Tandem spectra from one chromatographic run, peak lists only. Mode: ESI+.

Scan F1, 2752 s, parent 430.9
91.0/0.262
111.7/0.045
135.8/0.043
158.9/0.047
159.0/1.000
160.0/0.039
161.0/0.045
177.0/0.039
227.0/0.239
228.0/0.041
310.3/0.051
312.3/0.043
393.3/0.043
429.3/0.045

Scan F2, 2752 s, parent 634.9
137.7/0.015
143.9/0.014
144.8/0.017
159.0/0.184
198.1/0.016
227.0/1.000
228.0/0.042
229.0/0.026
294.9/0.039
362.9/0.132
363.9/0.015
430.9/0.022
633.2/0.021
635.1/0.017

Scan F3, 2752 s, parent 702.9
125.0/0.021
159.0/0.115
184.1/1.000
185.1/0.107
186.1/0.027
227.0/0.987
228.0/0.030
229.0/0.036
294.9/0.150
362.9/0.286
363.9/0.021
430.9/0.116
431.9/0.022
498.9/0.054

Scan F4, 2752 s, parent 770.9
159.0/0.069
195.0/0.030
227.0/1.000
228.0/0.043
294.9/0.123
362.9/0.465
363.9/0.064
364.9/0.043
430.9/0.298
431.9/0.035
498.9/0.036
566.9/0.029
699.6/0.024
770.6/0.026

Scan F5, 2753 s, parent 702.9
159.0/0.119
184.0/0.020
184.1/0.943
185.1/0.057
186.1/0.030
227.0/1.000
228.0/0.070
229.0/0.024
294.9/0.157
362.9/0.252
363.9/0.032
430.9/0.147
432.9/0.018
498.9/0.022

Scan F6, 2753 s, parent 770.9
159.0/0.142
184.1/0.038
227.0/1.000
228.0/0.075
229.0/0.069
294.9/0.139
362.9/0.730
363.9/0.071
430.9/0.317
431.9/0.038
498.9/0.048
499.9/0.033
566.9/0.032
634.9/0.036

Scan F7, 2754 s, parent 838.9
91.0/0.070
159.0/0.238
227.0/1.000
294.9/0.213
362.9/0.689
363.9/0.162
430.9/0.990
431.9/0.139
432.9/0.070
498.9/0.422
566.9/0.182
567.9/0.076
634.9/0.068
838.9/0.064

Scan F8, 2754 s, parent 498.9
91.0/0.104
112.4/0.025
158.7/0.029
158.9/0.024
159.0/1.000
160.0/0.035
181.0/0.032
227.0/0.782
228.0/0.042
229.0/0.041
244.1/0.029
295.0/0.024
298.9/0.042
371.2/0.024

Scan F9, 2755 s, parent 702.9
138.0/0.017
159.0/0.215
181.1/0.019
184.1/1.000
185.1/0.028
226.8/0.017
227.0/0.956
228.0/0.032
294.9/0.093
362.9/0.267
363.9/0.031
364.9/0.019
430.9/0.114
516.3/0.017

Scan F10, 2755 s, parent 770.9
84.6/0.035
91.0/0.029
159.0/0.150
164.0/0.029
227.0/1.000
228.0/0.059
292.2/0.027
294.9/0.167
362.9/0.460
363.9/0.065
430.9/0.329
431.9/0.073
498.9/0.060
702.9/0.035

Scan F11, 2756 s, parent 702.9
125.0/0.021
159.0/0.153
184.1/1.000
184.1/0.021
185.1/0.067
186.1/0.023
227.0/0.896
228.0/0.049
294.9/0.113
295.9/0.031
301.2/0.021
362.9/0.234
430.9/0.130
498.9/0.036

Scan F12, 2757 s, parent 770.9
58.0/0.029
159.0/0.105
227.0/1.000
227.1/0.029
228.0/0.076
294.9/0.137
362.9/0.574
365.3/0.031
430.9/0.350
431.9/0.064
463.9/0.031
498.9/0.029
502.2/0.031
566.9/0.086

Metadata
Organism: Homo sapiens
MS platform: maXis
Study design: Sputum samples from people with cystic fibrosis are compared with samples from non-CF (healthy) individuals by LC-MS/MS on a maXis instrument. The design supports a comparison of disease groups.
Sample: method: maXis instrument, HPLC; clinical group: non-CF healthy; material: sputum
Project: CF sputum HPLC CF v non-CF maxis
Keywords: Cystic Fibrosis
